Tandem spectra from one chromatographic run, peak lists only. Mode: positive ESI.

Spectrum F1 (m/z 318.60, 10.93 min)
98.0836|275 98.0863|255 102.0365|399 124.0728|262 125.0050|575 130.0527|999 130.0591|521 176.0460|922 176.0497|914 316.1740|255

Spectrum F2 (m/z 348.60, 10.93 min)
73.0462|189 136.0570|558 136.0603|999 137.0594|232 238.1248|287 238.1335|272 313.0340|155 329.1480|200 330.1701|169 332.1706|146

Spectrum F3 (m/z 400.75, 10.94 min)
114.0534|164 142.0462|68 142.0495|53 166.0712|999 167.0732|63 167.0769|57 169.0479|113 169.0516|88 174.0752|90 244.0824|83

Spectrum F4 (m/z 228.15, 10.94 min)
58.0632|542 77.0372|568 79.0526|639 91.0538|849 107.0473|573 121.0638|637 149.0594|579 199.0845|999 217.0962|757 217.1004|587

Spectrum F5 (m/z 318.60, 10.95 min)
98.0822|255 102.0351|330 124.0743|156 125.0034|555 130.0527|783 176.0479|999 176.0516|499 191.1156|185 224.0979|165 270.0912|137

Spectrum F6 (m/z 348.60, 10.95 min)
107.0458|203 136.0586|999 136.0701|222 238.1270|291 271.1027|222 327.0653|209 327.0754|240 344.1541|251 344.1854|226 346.1442|236

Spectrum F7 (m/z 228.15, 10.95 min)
58.0642|596 79.0538|605 91.0524|919 93.0675|738 93.0702|594 107.0473|676 121.0638|587 149.0560|690 149.0594|600 217.0962|999

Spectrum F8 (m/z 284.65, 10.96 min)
86.0591|148 88.0369|119 102.0536|109 114.0519|165 114.0549|164 132.0632|999 132.0697|404 133.0654|91 160.0551|516 160.0587|719

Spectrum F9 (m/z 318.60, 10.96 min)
98.0836|239 102.0365|378 124.0728|152 124.0759|175 125.0034|541 130.0543|801 176.0479|999 191.1195|137 224.0958|157 224.1000|138

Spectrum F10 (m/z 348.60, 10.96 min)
136.0586|999 136.0635|867 136.0684|215 238.1291|273 327.0703|362 327.0754|245 329.1454|324 330.1497|225 333.1538|372 344.1620|223

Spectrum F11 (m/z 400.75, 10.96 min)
114.0534|134 142.0462|50 142.0495|48 166.0712|999 167.0714|60 169.0479|124 174.0733|55 244.0802|106

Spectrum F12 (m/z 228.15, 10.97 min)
77.0360|784 79.0538|766 91.0511|910 91.0538|745 93.0675|848 93.0702|999 121.0622|848 130.0639|788 136.0603|746 149.0594|967

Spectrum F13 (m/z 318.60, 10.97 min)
98.0836|340 102.0365|315 124.0743|222 125.0034|677 130.0543|974 165.1011|155 176.0479|999 191.1156|223 224.0937|161 270.0888|159

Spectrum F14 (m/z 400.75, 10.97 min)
114.0534|119 142.0495|51 166.0712|999 167.0732|60 167.0769|41 169.0479|124 174.0752|73 244.0802|95

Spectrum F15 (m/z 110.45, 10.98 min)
55.9339|999 56.9411|310 57.9338|220 58.0642|727 59.0720|238 71.9286|120 72.9358|629 77.0372|128 81.9368|882 86.0591|287

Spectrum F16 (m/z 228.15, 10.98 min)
77.0384|730 79.0526|761 91.0538|999 105.0680|763 121.0638|737 130.0639|750 136.0586|957 149.0577|914 149.0629|710 158.0597|721

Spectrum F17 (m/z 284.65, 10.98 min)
86.0591|159 88.0356|115 102.0521|103 114.0519|223 114.0579|133 132.0648|999 160.0604|605 200.8653|85 276.1536|93 278.1355|87

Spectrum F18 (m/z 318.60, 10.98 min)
98.0808|266 98.0836|297 102.0323|259 102.0365|324 125.0050|616 125.0081|232 130.0542|808 130.0574|573 176.0479|999 224.0958|184

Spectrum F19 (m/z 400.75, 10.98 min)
114.0534|124 142.0478|54 166.0712|999 167.0750|63 169.0479|131 174.0752|60 244.0802|112 256.1060|39 332.1168|38 375.1319|56

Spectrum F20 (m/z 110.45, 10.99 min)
55.9339|999 56.9411|289 57.9338|191 58.0642|834 59.0720|232 72.9358|854 77.0372|127 78.0323|100 81.9368|795 86.0591|270

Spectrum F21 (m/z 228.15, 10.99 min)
79.0513|713 91.0511|863 91.0538|796 93.0675|845 121.0653|747 130.0639|968 136.0602|889 136.1110|999 149.0560|753 149.0594|967

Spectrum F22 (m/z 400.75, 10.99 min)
114.0519|123 166.0712|999 169.0479|126 169.0516|107 244.0802|104 256.1038|75 332.1245|88 375.1237|143 375.1292|174 375.1346|112

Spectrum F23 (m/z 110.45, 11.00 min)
55.9339|999 56.9411|282 57.9338|219 58.0642|851 59.0720|198 72.9370|656 77.0372|118 78.0323|107 81.9368|753 86.0591|184

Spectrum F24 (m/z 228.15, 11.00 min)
77.0360|439 79.0526|460 91.0524|660 93.0689|519 107.0472|512 121.0607|436 136.1077|999 136.1126|958 149.0577|485 187.0520|488

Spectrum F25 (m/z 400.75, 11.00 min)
114.0534|261 166.0694|999 167.0732|181 169.0479|166 256.1060|220 332.1219|257 332.1296|182 375.1264|370 375.1318|393 375.1373|321

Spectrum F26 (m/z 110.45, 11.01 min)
55.9339|999 56.9422|245 57.9338|231 58.0642|893 59.0731|217 72.9370|869 77.0372|125 78.0323|114 81.9356|692 86.0591|118

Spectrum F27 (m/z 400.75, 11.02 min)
166.0676|999 166.0694|999 239.0789|397 256.1060|605 332.1168|413 332.1219|496 332.1270|406 375.1183|602 375.1237|752 375.1318|868

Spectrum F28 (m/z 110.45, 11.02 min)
55.9339|999 56.9411|350 57.9338|220 58.0642|832 59.0709|221 59.9297|86 72.9358|581 77.0372|137 80.0480|86 81.9369|764

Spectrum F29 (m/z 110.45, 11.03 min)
55.9339|999 56.9411|271 57.9338|199 58.0642|927 59.0709|218 71.9262|89 71.9286|87 72.9358|595 77.0372|92 81.9356|757

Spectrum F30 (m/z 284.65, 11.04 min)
74.0575|89 86.0578|138 86.0604|180 114.0504|128 114.0534|176 132.0648|999 157.0904|89 157.0939|112 160.0587|564 160.0658|281

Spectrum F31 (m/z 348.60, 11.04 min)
136.0570|139 136.0602|163 136.0635|131 164.0907|143 164.0943|113 192.0853|418 336.1870|131 336.2050|999 337.1993|181 337.2045|192

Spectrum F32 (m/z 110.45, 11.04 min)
55.9339|999 56.9411|255 57.9327|195 58.0642|811 59.0720|302 59.9297|89 72.9358|580 77.0372|102 80.0480|98 81.9368|741

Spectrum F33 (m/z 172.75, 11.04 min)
56.9411|79 106.0517|197 107.0342|108 107.0371|102 107.0443|65 130.0623|68 134.0453|999 135.0419|92 135.0485|83 149.0680|182

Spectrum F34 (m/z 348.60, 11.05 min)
136.0586|135 136.0619|94 150.0759|78 150.0793|60 164.0907|119 192.0873|337 318.1917|60 336.2024|999 337.2045|163 337.2097|123

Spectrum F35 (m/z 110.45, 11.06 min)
55.9339|999 56.9411|270 57.9327|213 58.0642|899 59.0720|234 59.9286|89 71.9286|94 72.9370|619 77.0372|114 81.9368|842

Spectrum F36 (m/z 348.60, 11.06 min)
136.0586|100 150.0759|89 164.0907|109 192.0853|324 210.0957|65 318.1867|68 318.1917|70 336.2024|999 337.2045|152 337.2097|152

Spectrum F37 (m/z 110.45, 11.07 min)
55.9339|999 56.9411|313 57.9338|239 58.0643|852 59.0720|296 71.9274|91 72.9358|970 77.0372|103 80.0480|85 81.9369|708

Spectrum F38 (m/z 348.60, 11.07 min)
136.0603|80 150.0725|66 150.0759|70 164.0908|139 192.0874|380 193.0927|58 210.0979|56 318.1919|69 336.2025|999 337.2072|165

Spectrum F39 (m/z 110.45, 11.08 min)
55.9339|948 56.9411|255 57.9338|209 58.0643|999 59.0720|225 59.9297|77 71.9286|107 72.9358|812 77.0372|94 81.9369|759

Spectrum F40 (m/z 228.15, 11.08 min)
55.0283|365 77.0372|274 79.0526|279 91.0525|305 91.0551|238 93.0676|349 107.0473|557 145.0892|217 145.0943|457 163.0691|999

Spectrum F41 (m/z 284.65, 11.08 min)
56.0474|145 74.0588|140 86.0591|175 88.0382|129 114.0490|124 114.0520|164 114.0550|262 132.0633|999 133.0671|126 160.0587|861

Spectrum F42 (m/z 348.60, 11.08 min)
150.0759|91 164.0926|137 192.0854|291 192.0893|263 318.1869|68 318.1919|70 336.2000|999 337.1969|100 337.2021|151 337.2072|120

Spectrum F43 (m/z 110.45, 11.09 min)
55.9339|999 56.9411|309 57.9338|214 58.0643|845 59.0720|308 59.9286|95 71.9274|112 72.9370|428 77.0372|96 81.9369|826

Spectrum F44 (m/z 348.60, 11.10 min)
136.0603|84 150.0742|97 164.0908|182 168.0874|80 192.0854|371 193.0869|73 210.0979|78 250.1270|122 336.2026|999 337.2021|174

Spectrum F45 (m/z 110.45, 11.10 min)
55.9329|999 56.9411|282 57.9338|227 58.0643|805 59.0720|264 59.9275|82 71.9286|121 72.9358|456 77.0372|102 81.9356|824

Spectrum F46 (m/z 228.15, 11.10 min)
77.0360|757 91.0525|999 91.0565|540 93.0689|629 107.0459|828 107.0488|881 163.0745|742 165.0543|648 190.0827|719 190.0866|617

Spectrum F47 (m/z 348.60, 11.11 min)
150.0742|230 164.0890|239 192.0835|350 192.0874|333 332.1682|237 332.1733|232 336.2000|999 336.2155|249 337.2021|326 337.2098|259

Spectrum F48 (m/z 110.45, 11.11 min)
53.0367|86 55.9339|999 56.9411|247 57.9338|194 58.0642|805 59.0720|280 59.9286|91 71.9286|104 72.9370|527 81.9369|827

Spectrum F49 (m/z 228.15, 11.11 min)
77.0360|648 79.0538|511 91.0524|999 93.0676|649 93.0703|574 107.0502|590 111.0420|572 160.0747|542 190.0807|562 190.0846|588

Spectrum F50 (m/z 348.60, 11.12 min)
121.0638|943 192.0893|441 332.1578|357 332.1629|650 332.1681|881 332.1732|770 332.1834|495 336.1896|383 336.2025|999 336.2102|491

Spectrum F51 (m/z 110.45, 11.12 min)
53.0378|109 55.9339|998 56.9411|320 57.9338|293 58.0642|780 59.0720|265 59.9286|100 71.9286|96 72.9358|486 81.9369|999

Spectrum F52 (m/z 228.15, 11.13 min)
55.0523|491 77.0372|501 79.0513|500 91.0511|999 91.0538|718 93.0676|723 105.0680|628 121.0623|625 160.0729|482 190.0807|550

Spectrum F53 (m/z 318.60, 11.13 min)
150.0742|282 174.0715|999 174.0882|213 175.0788|214 300.1732|454 300.1781|474 300.1805|474 300.1854|367 315.1041|216 316.1741|233

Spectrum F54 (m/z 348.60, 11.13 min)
121.0638|714 122.0637|207 332.1553|217 332.1706|999 332.1808|426 333.1641|159 333.1769|247 336.1973|185 337.1350|168 346.1260|180

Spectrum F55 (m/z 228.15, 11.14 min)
77.0385|696 91.0525|999 91.0551|746 93.0676|528 93.0703|615 105.0680|640 107.0473|748 107.0517|564 121.0638|579 190.0865|602

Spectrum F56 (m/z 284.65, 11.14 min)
86.0578|221 114.0535|212 132.0633|999 160.0569|885 160.0658|260 207.0889|197 224.0938|217 282.1608|233 282.1679|431 282.1726|306

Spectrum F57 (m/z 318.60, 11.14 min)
150.0690|108 150.0742|186 150.0793|204 174.0753|999 175.0751|168 175.0788|165 300.1757|300 300.1806|400 300.1879|457 301.1884|137

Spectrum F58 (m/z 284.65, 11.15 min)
74.0575|243 74.0600|282 114.0505|204 114.0535|276 132.0633|999 160.0587|828 160.0658|325 224.0938|218 252.1582|241 282.1702|808

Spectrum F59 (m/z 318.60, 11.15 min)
150.0708|149 150.0742|325 174.0734|999 174.0790|667 208.0780|124 208.0821|128 300.1733|389 300.1806|548 300.1879|214 314.1603|110

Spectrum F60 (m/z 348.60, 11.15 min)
121.0623|547 122.0653|103 190.0710|92 332.1707|999 332.1937|81 333.1667|259 333.1719|223 346.1260|134 346.1313|79 346.1365|76

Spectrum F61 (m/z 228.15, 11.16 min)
55.0523|543 55.0544|520 69.0317|643 77.0372|747 91.0538|999 93.0689|639 107.0487|532 121.0622|568 148.0755|530 194.0790|607

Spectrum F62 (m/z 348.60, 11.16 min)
121.0638|310 150.0741|70 190.0729|109 332.1680|999 332.1910|96 333.1589|85 333.1768|192 333.1871|86 346.1233|75 346.1285|68

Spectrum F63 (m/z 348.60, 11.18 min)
121.0638|197 150.0759|59 190.0690|170 190.0787|101 332.1731|999 332.1859|193 333.1615|106 333.1717|200 333.1845|64 333.1897|59

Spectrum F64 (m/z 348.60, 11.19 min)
121.0607|148 150.0776|85 190.0690|287 332.1680|999 332.1910|102 333.1666|133 333.1718|177 333.1769|165 346.1338|84 346.1599|80

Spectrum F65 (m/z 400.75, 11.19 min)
107.0473|774 207.0807|812 207.0848|929 305.1335|754 374.1564|932 378.1753|885 380.1025|902 382.1526|999 382.1690|751 391.1463|874

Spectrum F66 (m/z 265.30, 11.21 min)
137.0577|999 137.0610|692 159.0797|207 164.0673|219 185.0681|331 208.0941|615 208.0982|679 213.0998|225 262.1398|502 262.1466|387

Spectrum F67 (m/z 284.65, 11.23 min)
56.0474|95 74.0575|101 86.0591|119 114.0519|251 114.0579|99 132.0632|999 132.0665|879 132.0697|383 160.0587|601 196.0064|123

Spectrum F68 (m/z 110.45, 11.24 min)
55.9339|847 56.9422|271 57.9338|228 58.0642|999 59.0720|254 71.9274|81 72.9358|912 77.0384|97 81.9369|697 97.0643|90

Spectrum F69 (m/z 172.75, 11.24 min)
56.9411|968 67.0527|598 91.0524|723 107.0458|649 116.0472|788 116.0502|587 135.0436|805 143.0586|999 160.0818|726 160.0853|968

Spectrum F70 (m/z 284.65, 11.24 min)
70.0643|104 86.0578|146 86.0617|103 88.0369|105 114.0519|157 114.0549|183 132.0632|999 160.0587|686 282.2150|89 282.2197|120

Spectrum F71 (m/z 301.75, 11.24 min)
132.0632|294 133.0638|150 160.0551|172 160.0587|157 160.0622|145 213.0158|340 213.0199|530 248.0397|176 256.0634|999 257.0685|150

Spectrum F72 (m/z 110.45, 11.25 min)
55.9329|944 56.9411|244 57.9338|228 58.0642|999 59.0720|258 59.9275|82 71.9274|86 72.9358|893 77.0372|94 81.9356|679

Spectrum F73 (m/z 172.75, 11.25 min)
56.9411|734 91.0524|833 97.9654|739 107.0473|861 116.0457|908 135.0403|892 135.0436|865 143.0569|999 160.0836|769 160.0871|830

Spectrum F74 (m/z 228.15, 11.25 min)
55.0523|584 91.0524|999 93.0703|686 120.0803|568 136.0717|526 148.0738|581 163.0852|854 194.0771|827 194.0830|810 221.1278|614

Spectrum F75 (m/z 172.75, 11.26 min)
56.9411|999 72.9358|678 91.0538|692 97.9668|592 107.0487|714 116.0487|812 130.0639|707 135.0420|852 143.0586|727 160.0836|775

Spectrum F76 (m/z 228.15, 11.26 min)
77.0372|473 79.0526|390 91.0524|999 91.0551|968 93.0689|703 103.0530|361 105.0680|370 121.0638|438 163.0888|414 194.0791|380

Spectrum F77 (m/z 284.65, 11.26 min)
56.0474|87 86.0565|165 86.0591|256 88.0382|97 114.0535|234 132.0633|999 134.0958|113 160.0587|637 160.0693|131 161.0620|94

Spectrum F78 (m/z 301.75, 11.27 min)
132.0649|56 177.0739|52 177.0776|67 212.0355|164 213.0179|282 213.0219|350 214.0271|57 256.0611|999 257.0663|149 284.0954|59

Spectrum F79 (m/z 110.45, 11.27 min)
55.9339|999 56.9411|230 57.9327|183 57.9349|182 58.0642|721 59.0720|211 59.9297|81 71.9297|76 72.9370|429 81.9368|694

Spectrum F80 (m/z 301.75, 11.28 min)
132.0632|54 133.0508|55 177.0757|97 212.0354|174 213.0219|357 214.0250|55 256.0633|999 257.0639|120 258.0530|48 284.0930|83

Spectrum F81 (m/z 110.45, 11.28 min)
53.0377|83 55.9339|999 56.9411|302 57.9338|191 58.0642|682 59.0720|224 71.9286|81 72.9358|498 77.0360|107 81.9368|656

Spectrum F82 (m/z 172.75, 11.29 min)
56.9411|979 72.9358|674 77.0360|688 77.0384|601 91.0537|818 97.9654|885 107.0472|999 107.0516|601 133.0621|699 135.0403|760

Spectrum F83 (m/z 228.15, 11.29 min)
58.0632|552 77.0372|599 91.0524|999 91.0551|845 93.0675|710 107.0458|629 107.0487|639 111.0420|501 120.0787|501 150.0517|601

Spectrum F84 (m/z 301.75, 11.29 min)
132.0632|82 177.0738|73 212.0333|175 213.0137|141 213.0198|303 213.0239|241 213.0321|86 256.0633|999 257.0617|128 257.0662|109

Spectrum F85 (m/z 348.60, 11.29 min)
112.1097|999 214.0148|332 338.2080|473 338.2184|629 338.2261|263 342.1412|969 342.1490|963 342.1620|376 343.1391|258 343.1521|193

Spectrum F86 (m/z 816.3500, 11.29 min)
355.0711|169 762.3541|158 762.3658|505 762.3813|999 763.3584|211 763.3740|201 763.3817|219 763.3933|404 763.4088|241 764.3789|160

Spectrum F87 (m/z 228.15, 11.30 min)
77.0372|999 79.0526|794 91.0524|904 93.0689|838 105.0694|570 107.0458|526 118.0627|661 121.0638|543 150.0518|557 224.1253|553

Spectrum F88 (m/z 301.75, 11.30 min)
133.0654|115 177.0776|87 177.0813|87 212.0354|186 213.0199|359 213.0260|242 256.0633|999 257.0618|96 257.0685|120 284.0977|88

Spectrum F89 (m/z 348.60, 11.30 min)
112.1097|876 214.0148|298 214.0230|110 338.2107|131 338.2184|147 342.1465|999 343.1392|107 343.1444|143 343.1496|165 343.1574|107

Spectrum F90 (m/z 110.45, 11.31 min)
53.0378|226 55.9339|999 56.9411|348 58.0642|615 59.0709|180 70.9556|155 72.9358|868 77.0372|196 79.0538|168 81.9369|270

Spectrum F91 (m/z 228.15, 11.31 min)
58.0632|708 77.0372|778 79.0513|780 91.0511|894 91.0538|844 93.0648|683 118.0643|999 160.0711|716 210.1813|908 210.1874|873

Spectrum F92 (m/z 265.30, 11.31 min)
119.0594|999 131.0456|712 131.0504|625 134.0551|584 134.0600|745 159.0408|850 159.0479|676 185.0682|539 258.1185|742 258.1230|603

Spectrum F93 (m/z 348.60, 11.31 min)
58.0642|59 112.1112|733 113.1138|39 214.0148|259 338.2159|47 342.1465|999 343.1366|39 343.1522|158 344.1438|48 344.1490|46

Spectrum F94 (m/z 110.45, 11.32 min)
51.0227|149 53.0378|367 55.9339|999 56.9411|309 57.9338|161 58.0642|535 70.9567|186 72.9358|812 77.0372|231 79.0526|321

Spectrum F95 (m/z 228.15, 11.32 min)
77.0372|694 79.0526|652 91.0538|999 93.0676|739 115.0512|735 118.0628|988 160.0729|771 210.1792|693 210.1833|861 224.1232|644

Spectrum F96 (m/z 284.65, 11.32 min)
58.0632|101 58.0664|100 74.0587|114 86.0956|999 102.0536|121 114.0505|169 114.0535|137 132.0617|910 160.0605|669 279.1667|141

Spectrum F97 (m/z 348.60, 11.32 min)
58.0642|47 98.0961|33 112.1112|658 113.1138|35 214.0148|208 342.1491|999 343.1523|143 344.1464|31 344.1516|31

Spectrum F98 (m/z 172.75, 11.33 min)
55.9329|610 56.9411|504 70.9567|999 72.9358|900 91.0538|207 97.9668|367 107.0473|249 112.9661|319 135.0403|292 135.0452|321

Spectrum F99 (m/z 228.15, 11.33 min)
79.0538|691 91.0511|619 91.0551|583 93.0662|572 93.0689|607 118.0628|692 118.0658|558 213.1019|708 224.1274|626 224.1316|999

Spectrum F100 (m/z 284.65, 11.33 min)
58.0642|135 74.0600|104 86.0956|833 114.0535|186 114.0580|121 132.0649|999 160.0587|674 161.0620|102 279.1667|98 279.1714|90

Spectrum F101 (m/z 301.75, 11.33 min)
132.0600|256 132.0649|283 132.0681|257 133.0654|252 160.0551|267 160.0587|288 164.0943|999 164.0997|306 165.0921|215 165.1012|187

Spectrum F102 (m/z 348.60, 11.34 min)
58.0642|52 98.0947|30 112.1112|679 113.1138|32 214.0169|208 342.1491|999 343.1523|120 344.1464|39

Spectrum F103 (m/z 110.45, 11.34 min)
51.0217|230 53.0378|633 55.9339|999 56.9411|302 58.0642|456 70.9567|219 72.9370|999 77.0372|360 79.0538|638 81.0687|199

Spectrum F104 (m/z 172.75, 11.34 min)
55.9329|736 56.9411|687 70.9567|999 72.9358|999 72.9382|591 97.9668|365 107.0487|334 112.9646|334 112.9676|324 135.0420|454

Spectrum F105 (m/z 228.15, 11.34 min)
91.0511|725 96.0765|597 96.0793|704 107.0487|592 114.0879|716 114.0910|888 118.0612|907 118.0643|999 185.1045|577 224.1274|708

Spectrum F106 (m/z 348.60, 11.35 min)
58.0632|50 98.0947|31 112.1112|710 113.1123|42 214.0148|221 342.1465|999 343.1471|135 344.1464|47

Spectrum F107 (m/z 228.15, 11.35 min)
56.0484|625 79.0538|930 91.0511|748 91.0538|963 93.0676|697 96.0793|904 114.0910|999 115.0542|659 118.0628|885 185.1064|664

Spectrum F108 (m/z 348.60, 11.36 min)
58.0632|48 84.0793|31 112.1112|690 113.1123|48 214.0148|247 342.1465|999 343.1471|128 343.1523|130 344.1412|51 344.1490|51

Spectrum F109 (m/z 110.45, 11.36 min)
51.0217|193 53.0378|666 55.9339|999 56.9411|360 58.0642|461 70.9556|196 70.9579|180 72.9358|862 77.0372|344 79.0538|523

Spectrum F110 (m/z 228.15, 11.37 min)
56.0474|559 72.9346|546 77.0385|691 93.0676|661 96.0793|680 107.0473|560 114.0879|669 114.0909|999 118.0628|795 224.1274|605

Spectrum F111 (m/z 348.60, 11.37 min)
58.0632|66 112.1112|690 214.0148|279 342.1310|160 342.1491|999 343.1471|180 344.1308|44 344.1412|61 344.1464|56 344.1516|58

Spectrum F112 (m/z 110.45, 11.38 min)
51.0217|215 53.0378|791 55.9339|999 56.9411|308 58.0642|519 70.9567|253 72.9358|990 77.0372|548 79.0526|686 81.0687|216

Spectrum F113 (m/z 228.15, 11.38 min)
56.0484|951 77.0372|641 79.0526|646 91.0525|999 93.0676|833 96.0779|632 107.0458|599 118.0643|880 126.0084|978 126.0116|735

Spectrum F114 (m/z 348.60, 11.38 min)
112.1082|822 112.1157|319 136.0603|219 214.0148|352 342.1336|378 342.1440|999 342.1517|936 342.1621|319 343.1471|284 343.1548|230

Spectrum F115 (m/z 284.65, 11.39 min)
74.0576|88 86.0578|100 86.0617|75 88.0356|70 102.0522|67 114.0520|160 114.0550|153 132.0650|999 160.0499|80 160.0588|632

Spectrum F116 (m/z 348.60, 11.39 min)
107.0473|361 112.1098|784 112.1157|355 136.0603|282 164.8722|284 222.0997|314 254.8675|365 342.1467|999 342.1623|311 346.1653|354

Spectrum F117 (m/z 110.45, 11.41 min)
51.0226|222 53.0377|507 55.9339|909 56.9422|300 58.0642|411 70.9567|223 72.9358|822 77.0372|883 79.0538|999 106.0647|910

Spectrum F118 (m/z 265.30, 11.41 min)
55.0554|58 113.0690|110 121.0375|62 156.0750|110 156.0785|80 245.1297|58 261.1293|999 262.1284|112 262.1330|101 262.1375|74

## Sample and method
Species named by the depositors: Water
Preparation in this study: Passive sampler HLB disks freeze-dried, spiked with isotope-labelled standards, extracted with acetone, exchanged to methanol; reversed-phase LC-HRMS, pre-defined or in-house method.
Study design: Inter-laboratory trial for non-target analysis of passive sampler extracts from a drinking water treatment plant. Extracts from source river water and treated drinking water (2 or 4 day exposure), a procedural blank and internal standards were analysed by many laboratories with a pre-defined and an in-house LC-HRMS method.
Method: in-house method, reversed-phase LC-HRMS
Material: river water passive sampler extract
